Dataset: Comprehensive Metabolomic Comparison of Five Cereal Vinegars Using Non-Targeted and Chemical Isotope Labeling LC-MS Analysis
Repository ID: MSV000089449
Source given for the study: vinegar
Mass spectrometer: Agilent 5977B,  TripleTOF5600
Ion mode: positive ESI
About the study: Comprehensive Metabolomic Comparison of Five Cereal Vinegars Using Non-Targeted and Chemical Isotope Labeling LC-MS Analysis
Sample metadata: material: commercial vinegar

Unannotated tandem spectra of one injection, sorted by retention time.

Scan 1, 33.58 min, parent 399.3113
major (>20%)	399.3056 / 287.1981
minor (<20%)	299.1519 / 193.0747 / 175.0040 / 169.0733 / 129.0552 / 111.0436 / 101.0625 / 81.0731 / 80.9480 / 71.0894 / 57.0765

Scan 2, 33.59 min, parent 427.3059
major (>20%)	427.3018 / 301.1337 / 189.0153
minor (<20%)	139.1168 / 101.0526 / 67.0548 / 55.0603

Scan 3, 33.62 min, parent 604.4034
major (>20%)	569.3766 / 441.3194 / 441.2988 / 359.1622 / 285.2407 / 213.1164
minor (<20%)	586.4092 / 455.3430 / 413.2627 / 359.1901 / 285.2574 / 231.1084 / 185.0800 / 81.0712

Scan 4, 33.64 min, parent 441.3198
major (>20%)	396.2650 / 378.2462 / 363.2347 / 353.2452 / 256.2420 / 212.2368 / 203.1369 / 191.1422
minor (<20%)	230.2390 / 175.1049

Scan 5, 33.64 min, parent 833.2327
major (>20%)	833.2348 / 356.0713 / 355.0726 / 281.0533
minor (<20%)	416.0375 / 356.0971 / 282.0488 / 281.0382 / 222.0930 / 147.0614

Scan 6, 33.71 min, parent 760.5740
major (>20%)	547.3413 / 133.0864

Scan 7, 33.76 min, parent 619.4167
major (>20%)	619.4105
minor (<20%)	456.3704 / 227.1382

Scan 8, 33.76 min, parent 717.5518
major (>20%)	504.3111 / 503.3120 / 177.1080 / 133.0854 / 89.0603

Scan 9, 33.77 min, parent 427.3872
major (>20%)	315.1180 / 151.1019
minor (<20%)	336.3152

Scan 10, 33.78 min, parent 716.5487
major (>20%)	716.5505 / 503.3082
minor (<20%)	221.1452 / 133.0833 / 89.0590

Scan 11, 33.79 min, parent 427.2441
major (>20%)	427.2463 / 315.1145
minor (<20%)	336.3425 / 336.3089 / 319.2888 / 301.1508 / 301.1397 / 259.2905 / 167.0974 / 131.0864 / 111.1195

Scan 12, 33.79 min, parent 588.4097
major (>20%)	80.9486

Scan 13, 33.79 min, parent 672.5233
major (>20%)	672.5272 / 459.2792
minor (<20%)	655.4949 / 457.8037 / 415.2748 / 313.2583 / 221.1361 / 177.1206 / 177.1095 / 133.0862 / 121.0703 / 89.0612

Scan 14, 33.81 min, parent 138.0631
major (>20%)	123.0732 / 120.0437 / 94.0639 / 81.0649 / 80.0512 / 78.0440 / 77.0435 / 68.0564 / 59.9339
minor (<20%)	111.0124 / 95.0774 / 79.0509 / 67.0577 / 65.0446

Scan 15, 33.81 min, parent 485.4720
major (>20%)	275.2787 / 257.2656
minor (<20%)	71.0856

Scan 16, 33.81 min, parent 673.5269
major (>20%)	673.5247 / 460.2897 / 459.2965 / 459.2717
minor (<20%)	460.3054 / 221.1254 / 133.0878 / 89.0593

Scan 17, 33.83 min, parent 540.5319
major (>20%)	327.2029 / 311.2976 / 311.2835 / 284.2988 / 283.2618 / 283.0427 / 256.2621
minor (<20%)	284.0428 / 265.0117

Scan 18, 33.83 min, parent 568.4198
major (>20%)	568.4281 / 312.3269 / 311.2848 / 284.2872 / 283.2548 / 269.2478 / 252.2866 / 184.8985 / 89.0623 / 80.9473 / 57.0701
minor (<20%)	311.3052 / 82.9499

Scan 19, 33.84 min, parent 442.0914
major (>20%)	442.0896 / 385.0949
minor (<20%)	413.1103 / 413.0759

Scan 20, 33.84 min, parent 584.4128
major (>20%)	371.2438 / 371.2236 / 177.1103 / 133.0878
minor (<20%)	584.4181 / 371.1935 / 89.0639 / 89.0558

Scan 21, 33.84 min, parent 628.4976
major (>20%)	628.5063 / 415.2488 / 177.1120 / 133.0860
minor (<20%)	516.2467 / 415.2846 / 371.2383 / 371.2179 / 309.1961 / 175.0935 / 89.0603

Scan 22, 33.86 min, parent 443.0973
major (>20%)	443.1024 / 386.0981

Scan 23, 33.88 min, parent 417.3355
major (>20%)	385.0864 / 285.1002 / 95.0864 / 67.0583

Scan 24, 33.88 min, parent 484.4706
major (>20%)	484.4699 / 283.2606
minor (<20%)	482.9207 / 284.3040 / 284.2858 / 274.2819 / 256.2644 / 255.2322 / 246.2384 / 228.2313 / 227.1963 / 102.0943 / 88.0764 / 57.0737

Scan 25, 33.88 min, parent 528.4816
major (>20%)	283.2671 / 133.0928

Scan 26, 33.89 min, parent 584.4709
major (>20%)	584.4672 / 371.2285
minor (<20%)	567.4540 / 567.4253 / 371.1857 / 327.2113 / 327.1928 / 283.1684 / 221.1302 / 177.1098 / 175.1077 / 133.0860 / 131.0743 / 89.0608

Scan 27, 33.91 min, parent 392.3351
major (>20%)	150.0229 / 149.0209
minor (<20%)	346.3153 / 122.0311 / 57.0739

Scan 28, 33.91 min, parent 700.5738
major (>20%)	700.5739 / 665.5181 / 537.5095 / 455.3506 / 441.3149 / 427.3424 / 221.0824
minor (<20%)	427.3278 / 185.0714

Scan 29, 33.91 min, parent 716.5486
major (>20%)	716.5468 / 503.3072
minor (<20%)	595.3560 / 552.5164 / 415.2231 / 265.1545 / 177.1050 / 133.0864 / 133.0708 / 89.0625

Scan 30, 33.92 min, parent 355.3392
major (>20%)	266.9935 / 258.8654 / 165.0793 / 96.9289
minor (<20%)	229.0435 / 165.0652 / 152.8687 / 152.0610

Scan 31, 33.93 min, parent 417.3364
major (>20%)	385.0843 / 313.0955 / 165.0702 / 159.1080
minor (<20%)	160.9683 / 86.0942 / 81.0782

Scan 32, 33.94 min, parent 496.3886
major (>20%)	283.1750 / 133.0859 / 89.0598
minor (<20%)	283.2003 / 283.1534 / 239.1477 / 195.1184 / 177.1134 / 177.1045

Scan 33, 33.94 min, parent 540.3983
major (>20%)	327.2044 / 133.0880
minor (<20%)	327.2278 / 311.3016 / 311.2829 / 284.3022 / 283.2680 / 283.2541 / 283.0353 / 256.2628 / 239.1539 / 221.1420 / 177.1136 / 89.0590

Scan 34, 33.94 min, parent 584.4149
major (>20%)	371.2203 / 89.0608
minor (<20%)	584.4061 / 567.4258 / 177.1134 / 177.1040 / 133.0889

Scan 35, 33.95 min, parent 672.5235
major (>20%)	672.5242 / 459.2898
minor (<20%)	655.4963 / 459.2675 / 309.1850 / 177.1051 / 133.0886 / 133.0806 / 89.0611

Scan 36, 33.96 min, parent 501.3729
major (>20%)	501.3654
minor (<20%)	284.2764 / 284.2538 / 283.2673 / 283.2581 / 256.2325 / 255.2308 / 255.2175

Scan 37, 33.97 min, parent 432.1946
major (>20%)	432.1974 / 135.0791
minor (<20%)	300.0393 / 274.0511 / 252.0588 / 172.0536 / 149.0205 / 119.0874 / 119.0746 / 91.0592

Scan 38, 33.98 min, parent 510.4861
major (>20%)	309.2901 / 284.2879 / 281.2550 / 256.2617 / 256.2406 / 228.2274
minor (<20%)	309.2673 / 123.1146

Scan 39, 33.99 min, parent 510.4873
major (>20%)	309.2880 / 256.2638 / 228.2347

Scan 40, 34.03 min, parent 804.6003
major (>20%)	787.6125 / 787.5800 / 787.5483 / 285.2787 / 89.0580
minor (<20%)	265.1602 / 177.1115 / 133.0877 / 80.9542

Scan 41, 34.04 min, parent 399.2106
major (>20%)	399.2096
minor (<20%)	175.0216 / 175.0098 / 149.0204 / 71.0868 / 57.0733

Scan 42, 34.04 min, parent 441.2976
major (>20%)	385.0984 / 256.2574 / 212.2354 / 83.0907

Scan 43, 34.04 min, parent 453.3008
major (>20%)	453.2970 / 240.1610
minor (<20%)	239.1593 / 134.0943 / 89.0603

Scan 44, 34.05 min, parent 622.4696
major (>20%)	622.4757
minor (<20%)	171.1219

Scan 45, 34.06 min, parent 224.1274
major (>20%)	208.0318 / 192.0080 / 191.9954 / 190.9997 / 163.9714
minor (<20%)	207.0347 / 112.9342 / 96.9399 / 89.0623 / 84.9378 / 73.0494 / 67.9365 / 51.9518

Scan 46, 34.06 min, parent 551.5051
major (>20%)	419.3393 / 418.3544 / 299.3518 / 149.0471 / 83.0861

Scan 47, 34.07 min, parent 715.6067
major (>20%)	552.5057 / 442.3294 / 413.3074
minor (<20%)	111.0487

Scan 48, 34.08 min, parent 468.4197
major (>20%)	155.0329 / 149.0169 / 81.0661 / 69.0722 / 57.0760

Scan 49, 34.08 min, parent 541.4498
major (>20%)	328.2039 / 327.2039 / 285.3046
minor (<20%)	541.4533 / 327.0264 / 133.0878 / 89.0647

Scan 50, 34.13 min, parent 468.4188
major (>20%)	468.4219
minor (<20%)	230.2531 / 93.0680 / 81.0725

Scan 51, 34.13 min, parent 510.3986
major (>20%)	228.2328
minor (<20%)	256.2643

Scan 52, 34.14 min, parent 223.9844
major (>20%)	208.0305 / 192.0032
minor (<20%)	191.9925 / 191.0032 / 182.9540 / 137.9642 / 134.0150 / 122.0599 / 96.9381 / 77.0398

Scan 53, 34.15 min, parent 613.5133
major (>20%)	613.5134 / 358.0614
minor (<20%)	403.9782 / 369.3089 / 357.0671 / 357.0496 / 356.0702 / 351.2967 / 283.0412 / 282.0437 / 270.0022 / 268.0070 / 115.0873 / 73.0466

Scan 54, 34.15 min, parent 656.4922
major (>20%)	269.2496 / 255.2385 / 255.2256

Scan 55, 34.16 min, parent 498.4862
major (>20%)	498.4855 / 269.2426
minor (<20%)	256.2609 / 88.0795

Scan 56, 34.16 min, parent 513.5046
major (>20%)	513.5004
minor (<20%)	256.2646

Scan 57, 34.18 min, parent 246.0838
major (>20%)	228.1299 / 228.1192 / 201.0411 / 156.0961 / 126.0974 / 84.0783 / 77.0430 / 57.0733

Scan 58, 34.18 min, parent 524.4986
major (>20%)	524.5007 / 269.2451
minor (<20%)	300.2963 / 295.2646 / 268.2703 / 256.2755 / 256.2540 / 133.1073 / 107.0850 / 87.0474

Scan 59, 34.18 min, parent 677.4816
major (>20%)	677.4833
minor (<20%)	659.5543

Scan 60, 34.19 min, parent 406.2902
major (>20%)	360.3231
minor (<20%)	266.1928
